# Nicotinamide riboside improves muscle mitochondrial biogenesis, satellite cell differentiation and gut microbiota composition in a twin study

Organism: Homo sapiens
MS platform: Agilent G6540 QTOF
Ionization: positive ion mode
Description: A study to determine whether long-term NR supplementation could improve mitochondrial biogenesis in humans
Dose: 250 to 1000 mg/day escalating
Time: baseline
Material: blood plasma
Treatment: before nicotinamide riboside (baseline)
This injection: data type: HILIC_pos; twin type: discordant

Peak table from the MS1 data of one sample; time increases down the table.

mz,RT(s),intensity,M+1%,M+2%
557.446,655,5.9e2,-,-
824.771,655,4.9e2,-,-
352.232,655,4.5e2,-,-
172.133,655,4.1e2,-,-
137.070,656,7.1e2,-,-
300.128,656,4.6e2,-,-
364.309,656,4.3e2,-,-
601.472,658,4.7e2,-,-
251.153,658,4.4e2,-,-
300.289,658,4.4e2,-,-
309.296,659,6.8e2,-,-
609.341,659,6.4e2,-,-
124.039,659,5.0e2,-,-
394.315,659,4.9e2,-,-
372.346,659,6.0e2,-,-
372.271,659,5.3e2,-,-
123.090,659,4.6e2,-,-
633.413,659,4.5e2,-,-
442.265,660,7.7e2,-,-
472.275,660,6.7e2,-,-
344.226,660,5.8e2,-,-
412.254,661,8.5e2,-,-
607.393,661,8.1e2,39,-
672.522,661,7.4e2,-,-
228.231,661,6.7e2,-,-
352.234,661,4.6e2,-,-
621.381,661,6.5e2,-,-
223.987,661,5.3e2,-,-
211.169,661,4.7e2,-,-
516.425,662,6.0e2,-,-
419.316,662,5.6e2,-,-
229.200,662,8.5e2,-,-
429.339,662,5.5e2,-,-
326.342,663,1.5e3,-,-
298.311,663,8.7e2,-,-
136.050,663,8.7e2,-,-
484.407,663,4.9e2,-,-
227.169,664,9.1e2,-,-
385.350,664,6.9e2,-,-
208.170,664,6.7e2,-,-
601.465,664,6.2e2,-,-
432.281,664,5.7e2,-,-
557.409,664,5.3e2,-,-
602.370,664,5.2e2,56,-
620.377,664,1.4e3,-,-
239.082,664,1.2e3,-,-
386.252,664,9.2e2,-,-
365.345,664,7.9e2,-,-
502.287,664,6.0e2,-,-
711.211,664,5.1e2,-,-
240.156,664,4.9e2,-,-
230.175,665,7.8e2,-,-
665.460,665,7.0e2,-,-
216.195,665,6.9e2,-,-
300.128,665,6.8e2,-,-
746.564,665,5.9e2,-,-
206.140,665,5.6e2,-,-
372.276,665,5.4e2,-,-
558.442,665,4.2e2,-,-
351.329,666,7.3e2,-,-
352.318,666,7.0e2,-,-
347.312,666,5.4e2,-,-
270.118,666,5.1e2,-,-
311.221,666,4.5e2,-,-
214.180,666,9.7e2,-,-
382.244,666,9.7e2,-,-
209.160,666,5.7e2,-,-
177.127,666,5.4e2,-,-
327.202,666,4.6e2,-,-
195.185,667,6.6e2,-,-
786.600,667,6.5e2,63,-
125.070,667,6.2e2,-,-
454.377,667,5.3e2,-,-
199.129,667,5.0e2,-,-
738.586,667,4.9e2,-,-
193.157,667,4.8e2,-,-
422.346,667,4.6e2,-,-
586.459,667,4.2e2,-,-
183.104,667,4.1e2,-,-
252.125,667,4.1e2,-,-
277.198,667,7.1e2,-,-
732.543,667,5.5e2,-,-
632.418,667,4.8e2,-,-
170.118,667,4.3e2,-,-
256.176,668,9.4e2,-,-
62.929,668,7.6e2,-,-
330.140,668,5.0e2,-,-
240.195,668,4.9e2,-,-
532.299,668,4.2e2,-,-
196.125,668,4.0e2,-,-
381.340,669,8.7e2,-,-
234.222,669,8.1e2,-,-
123.054,669,4.9e2,-,-
272.225,669,4.4e2,-,-
437.369,669,4.1e2,-,-
201.103,669,7.9e2,-,-
319.285,669,7.7e2,-,-
313.329,669,5.8e2,-,-
708.510,669,4.2e2,-,-
146.061,669,4.1e2,-,-
378.325,670,1.1e3,-,-
209.164,670,7.2e2,-,-
645.489,670,5.3e2,-,-
213.149,670,5.2e2,-,-
334.308,670,9.2e2,-,-
476.305,670,8.8e2,-,-
283.175,670,8.2e2,-,-
396.332,670,4.9e2,-,-
665.452,670,4.2e2,-,-
309.298,671,7.4e2,-,-
354.336,671,5.6e2,-,-
440.382,671,4.8e2,-,-
327.345,671,4.4e2,-,-
256.263,672,1.5e3,-,-
228.231,672,6.4e2,-,-
138.103,672,5.3e2,-,-
744.555,672,4.6e2,-,-
227.205,672,4.4e2,-,-
171.101,672,4.9e2,-,-
445.291,672,4.4e2,-,-
89.069,672,4.1e2,-,-
279.159,673,6.7e2,-,-
300.289,673,6.3e2,-,-
365.346,673,6.0e2,-,-
89.060,673,5.8e2,-,-
513.418,673,1.1e3,-,-
392.288,673,6.4e2,-,-
256.227,673,5.4e2,-,-
528.429,673,4.6e2,-,-
284.329,674,1.0e3,-,-
277.200,674,7.4e2,-,-
564.359,674,6.1e2,-,-
209.160,674,5.5e2,-,-
430.393,674,5.3e2,-,-
251.154,674,5.3e2,-,-
528.420,674,5.0e2,-,-
392.343,674,4.2e2,-,-
432.279,675,1.1e3,-,-
337.326,675,8.6e2,-,-
145.076,675,5.9e2,-,-
511.323,675,5.3e2,-,-
577.368,675,5.2e2,-,-
288.254,675,5.2e2,-,-
177.127,675,4.8e2,-,-
344.228,675,1.0e3,-,-
256.174,675,1.0e3,-,-
542.426,675,5.1e2,-,-
452.356,675,5.0e2,-,-
298.346,675,4.9e2,-,-
599.378,675,4.2e2,-,-
272.258,676,1.2e3,-,-
351.331,676,8.6e2,-,-
402.356,676,7.4e2,-,-
430.389,676,6.2e2,-,-
255.202,676,5.2e2,-,-
79.021,676,4.6e2,-,-
196.130,676,4.6e2,-,-
378.322,677,6.8e2,-,-
608.387,677,6.1e2,-,-
133.083,677,5.6e2,-,-
391.338,677,5.4e2,-,-
349.295,677,4.3e2,-,-
213.144,677,8.5e2,-,-
345.231,677,4.3e2,-,-
309.234,677,4.3e2,-,-
533.343,677,4.2e2,-,-
372.346,677,4.2e2,-,-
239.149,678,1.5e3,-,-
214.178,678,8.7e2,-,-
251.183,678,7.7e2,-,-
520.333,678,7.3e2,-,-
223.217,678,5.4e2,-,-
312.165,678,5.4e2,-,-
924.011,678,5.3e2,-,-
388.255,678,1.0e3,-,-
422.345,678,6.0e2,-,-
429.339,678,5.2e2,-,-
147.983,679,8.8e2,-,-
228.232,679,6.3e2,-,-
245.195,679,5.7e2,-,-
356.317,679,4.8e2,-,-
139.050,680,2.0e3,-,-
497.424,680,1.0e3,-,-
297.242,680,6.5e2,-,-
585.477,680,6.0e2,-,-
528.432,680,6.0e2,-,-
394.316,680,5.5e2,-,-
235.132,680,5.4e2,-,-
676.678,680,5.1e2,-,-
440.383,680,5.1e2,-,-
251.157,680,4.9e2,-,-
295.207,680,4.2e2,-,-
318.024,680,5.0e2,-,-
266.224,680,4.9e2,-,-
107.070,680,4.5e2,-,-
237.171,680,4.5e2,-,-
392.292,680,4.3e2,-,-
300.203,681,1.3e3,-,-
256.178,681,7.3e2,-,-
228.229,681,6.9e2,-,-
652.411,681,4.7e2,-,-
252.127,681,4.6e2,-,-
347.313,681,7.1e2,-,-
445.289,681,4.6e2,-,-
337.324,682,9.5e2,-,-
206.139,682,7.9e2,-,-
665.459,682,6.0e2,-,-
555.351,682,4.9e2,-,-
372.353,682,4.8e2,-,-
227.210,682,4.8e2,-,-
629.504,682,4.2e2,-,-
199.130,683,1.4e3,-,-
229.198,683,1.2e3,-,-
124.040,683,5.3e2,-,-
133.077,683,7.0e2,-,-
410.346,683,6.1e2,-,-
352.319,683,6.0e2,-,-
234.100,683,4.9e2,-,-
172.133,683,4.9e2,-,-
196.125,683,4.3e2,-,-
511.330,684,5.2e2,-,-
408.331,684,5.1e2,-,-
311.185,684,5.0e2,-,-
225.194,684,4.4e2,-,-
229.119,685,5.8e2,-,-
149.023,685,5.7e2,-,-
131.162,685,5.3e2,-,-
453.343,685,5.2e2,-,-
541.450,686,8.4e2,-,-
262.253,686,6.9e2,-,-
172.169,686,6.2e2,-,-
319.284,686,6.0e2,-,-
150.076,686,4.4e2,-,-
200.164,687,8.0e2,-,-
396.353,687,7.1e2,-,-
381.342,687,6.7e2,-,-
79.021,687,5.6e2,-,-
270.316,687,4.7e2,-,-
433.282,687,4.2e2,-,-
193.143,688,1.1e3,-,-
309.297,688,6.7e2,-,-
306.279,688,5.5e2,-,-
244.265,688,5.0e2,-,-
484.407,688,4.6e2,-,-
83.060,688,4.1e2,-,-
322.285,688,1.2e3,-,-
203.065,688,1.1e3,-,-
199.179,688,5.3e2,-,-
227.174,689,2.0e3,-,-
410.347,689,5.7e2,-,-
124.039,689,4.7e2,-,-
183.101,689,4.6e2,-,-
174.126,689,4.2e2,-,-
290.284,689,6.2e2,-,-
172.097,689,6.0e2,-,-
399.358,689,5.0e2,-,-
229.119,689,4.3e2,-,-
267.169,689,4.2e2,-,-
198.185,689,4.2e2,-,-
394.165,690,6.8e2,-,-
325.202,690,6.4e2,-,-
372.344,690,6.0e2,-,-
126.110,690,5.0e2,-,-
369.346,690,4.7e2,-,-
240.147,690,4.6e2,-,-
209.164,691,1.1e3,-,-
334.308,691,8.0e2,-,-
216.198,691,4.2e2,-,-
382.332,691,4.2e2,-,-
319.282,691,6.5e2,-,-
251.157,691,5.7e2,-,-
392.286,692,6.0e2,-,-
341.354,692,5.1e2,-,-
182.961,692,4.7e2,-,-
103.050,692,4.3e2,-,-
343.296,692,1.4e3,-,-
337.325,692,8.1e2,-,-
298.246,692,4.2e2,-,-
243.288,693,1.4e3,-,-
243.135,693,9.3e2,-,-
371.327,693,8.7e2,-,-
153.138,693,6.9e2,-,-
225.195,693,5.9e2,-,-
327.199,694,5.6e2,-,-
396.330,694,5.3e2,-,-
356.077,694,4.5e2,-,-
201.101,694,6.5e2,-,-
157.170,694,6.0e2,-,-
672.523,694,5.8e2,-,-
145.076,694,5.6e2,-,-
354.334,694,4.9e2,-,-
341.132,694,4.8e2,-,-
309.229,694,4.6e2,-,-
406.202,694,4.5e2,-,-
178.158,695,7.5e2,-,-
378.329,695,6.7e2,-,-
484.410,695,5.6e2,-,-
169.132,695,5.0e2,-,-
703.538,696,6.0e2,-,-
197.130,696,5.5e2,-,-
315.113,696,4.2e2,-,-
89.060,697,8.5e2,-,-
251.185,697,8.1e2,-,-
171.149,697,6.4e2,-,-
711.208,697,4.9e2,-,-
328.215,697,4.3e2,-,-
213.145,697,6.8e2,-,-
210.160,697,5.0e2,-,-
498.411,697,4.4e2,-,-
240.232,698,5.9e2,-,-
462.320,699,7.1e2,-,-
392.291,699,6.4e2,-,-
200.199,699,6.1e2,-,-
92.933,699,6.0e2,-,-
203.062,699,9.2e2,-,-
223.217,699,6.5e2,-,-
213.195,699,6.3e2,-,-
356.314,699,4.7e2,-,-
74.096,699,4.2e2,-,-
136.051,700,7.9e2,-,-
226.124,700,5.1e2,-,-
466.372,700,4.6e2,-,-
224.129,700,7.4e2,-,-
144.137,700,5.3e2,-,-
313.328,700,5.1e2,-,-
208.136,700,4.4e2,-,-
372.344,700,4.3e2,-,-
280.238,700,4.3e2,-,-
325.202,701,8.0e2,-,-
454.376,701,6.1e2,-,-
676.679,701,4.9e2,-,-
229.098,701,4.4e2,-,-
198.158,701,4.2e2,-,-
542.424,701,4.1e2,-,-
266.223,702,1.1e3,-,-
422.348,702,7.3e2,-,-
351.327,702,7.2e2,-,-
256.176,702,6.9e2,-,-
83.060,702,6.5e2,-,-
129.102,702,9.5e2,-,-
429.340,702,7.8e2,-,-
337.329,702,6.0e2,-,-
157.170,702,5.8e2,-,-
167.117,702,5.1e2,-,-
252.124,702,4.1e2,-,-
206.190,703,7.0e2,-,-
498.404,703,5.6e2,-,-
546.492,703,4.4e2,-,-
672.531,703,5.9e2,-,-
171.102,703,5.8e2,-,-
133.928,703,4.7e2,-,-
572.458,703,4.5e2,-,-
262.253,704,9.0e2,-,-
242.220,704,8.6e2,-,-
566.571,704,7.3e2,-,-
319.283,704,6.5e2,-,-
184.141,704,6.1e2,-,-
364.309,704,4.9e2,-,-
280.164,704,4.8e2,-,-
440.356,704,4.2e2,-,-
453.347,705,6.0e2,-,-
318.025,705,5.3e2,-,-
383.398,705,5.0e2,-,-
244.263,705,4.5e2,-,-
629.507,705,4.1e2,-,-
240.197,705,5.1e2,-,-
645.497,706,4.8e2,-,-
173.129,706,4.8e2,-,-
133.079,706,4.2e2,-,-
295.223,706,4.0e2,-,-
256.227,706,5.5e2,-,-
366.320,706,4.9e2,-,-
297.242,706,4.5e2,-,-
288.254,706,4.5e2,-,-
257.221,707,5.9e2,-,-
228.231,707,5.2e2,-,-
396.328,707,5.0e2,-,-
628.503,708,7.7e2,-,-
216.195,708,7.0e2,-,-
408.331,708,5.4e2,-,-
112.039,708,4.9e2,-,-
323.289,708,4.5e2,-,-
225.123,708,4.3e2,-,-
213.146,708,6.1e2,-,-
356.076,708,5.3e2,-,-
206.190,708,5.2e2,-,-
196.151,708,4.9e2,-,-
211.172,708,4.9e2,-,-
300.288,708,4.6e2,-,-
121.087,708,4.4e2,-,-
156.138,709,6.5e2,-,-
547.400,709,5.0e2,-,-
258.206,709,4.1e2,-,-
432.282,709,4.0e2,-,-
172.096,710,6.2e2,-,-
344.228,710,5.0e2,-,-
473.393,710,4.5e2,-,-
111.055,711,4.5e2,-,-
629.498,711,4.3e2,-,-
224.130,712,7.5e2,-,-
